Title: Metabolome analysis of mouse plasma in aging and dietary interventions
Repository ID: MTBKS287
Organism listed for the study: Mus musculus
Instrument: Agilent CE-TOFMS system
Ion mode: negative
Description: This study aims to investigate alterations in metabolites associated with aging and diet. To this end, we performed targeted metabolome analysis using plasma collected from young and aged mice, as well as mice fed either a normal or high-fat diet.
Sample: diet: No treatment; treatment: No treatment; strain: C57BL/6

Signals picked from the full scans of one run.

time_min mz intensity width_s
12.08 61.549 1.7e3 5
12.08 62.121 1.3e3 5
12.09 92.570 1.7e3 5
12.09 118.868 1.6e3 7
12.09 66.001 1.4e3 5
12.10 60.722 3.1e3 5
12.10 118.375 1.9e3 6
12.10 118.843 1.7e3 4
12.11 68.998 4.7e3 3
12.11 734.007 1.8e3 3
12.11 118.932 1.7e3 19
12.14 119.923 7.0e3 5
12.14 58.941 4.6e3 5
12.17 61.089 3.1e3 7
12.18 92.190 4.7e3 5
12.18 92.229 4.2e3 7
12.18 92.268 3.9e3 3
12.19 92.402 2.8e3 5
12.19 121.572 1.7e3 7
12.20 60.790 2.8e3 8
12.20 60.926 2.5e3 6
12.20 124.035 2.0e3 7
12.20 121.868 1.3e3 4
12.21 120.702 3.1e3 7
12.21 61.810 1.5e3 7
12.22 122.041 2.6e3 5
12.22 61.417 1.9e3 5
12.22 118.684 1.8e3 5
12.22 61.508 1.7e3 4
12.22 61.536 1.7e3 9
12.22 118.856 1.6e3 5
12.22 72.993 1.4e3 3
12.24 120.740 2.9e3 8
12.24 118.970 1.7e3 4
12.25 58.967 4.4e3 8
12.25 64.991 1.3e3 9
12.26 120.357 4.7e3 5
12.26 58.789 4.3e3 4
12.26 120.676 3.1e3 5
12.26 60.890 2.7e3 4
12.26 134.047 2.6e3 6
12.26 121.893 1.4e3 7
12.27 60.184 6.9e3 11
12.27 120.996 2.3e3 3
12.27 118.818 1.6e3 5
12.27 61.687 1.5e3 5
12.28 60.473 4.1e3 9
12.28 120.835 2.6e3 5
12.28 121.252 2.2e3 7
12.28 118.033 1.8e3 5
12.28 118.691 1.7e3 4
12.29 121.495 1.8e3 6
12.30 92.313 3.2e3 7
12.30 60.872 2.8e3 8
12.30 61.363 1.9e3 7
12.30 92.671 1.4e3 5
12.31 92.195 4.8e3 9
12.32 120.376 4.4e3 4
12.32 152.063 1.9e3 9
12.34 58.686 4.0e3 5
12.34 152.059 1.6e3 14
12.36 134.043 2.7e3 7
12.36 294.981 2.0e3 7
12.36 92.570 1.7e3 5
12.37 94.991 2.3e3 26
12.37 123.990 1.8e3 12
12.38 61.258 2.1e3 7
12.39 120.587 3.6e3 6
12.39 106.025 1.8e3 30
12.39 65.998 1.5e3 12
12.40 120.414 4.3e3 9
12.40 60.781 3.0e3 6
12.40 61.408 1.8e3 5
12.41 92.335 3.1e3 11
12.41 121.175 2.4e3 5
12.41 61.317 2.1e3 4
12.41 121.579 1.6e3 4
12.41 344.983 1.4e3 19
12.41 73.030 1.4e3 87
12.42 194.988 3.0e3 26
12.42 121.540 1.7e3 5
12.45 120.868 2.6e3 5
12.45 120.843 2.5e3 4
12.45 121.329 2.1e3 12
12.45 61.417 1.9e3 4
12.45 121.367 1.9e3 11
12.47 124.039 1.6e3 5
12.47 91.037 1.6e3 10
12.47 62.061 1.5e3 7
12.48 92.224 4.2e3 5
12.48 92.313 3.1e3 3
12.48 61.089 3.1e3 4
12.48 77.022 1.6e3 5
12.49 61.326 2.0e3 6
12.50 60.799 2.8e3 5
12.50 61.354 2.0e3 5
12.51 60.826 2.7e3 5
12.51 60.880 2.6e3 7
12.51 61.659 1.6e3 9
12.53 294.987 2.0e3 5
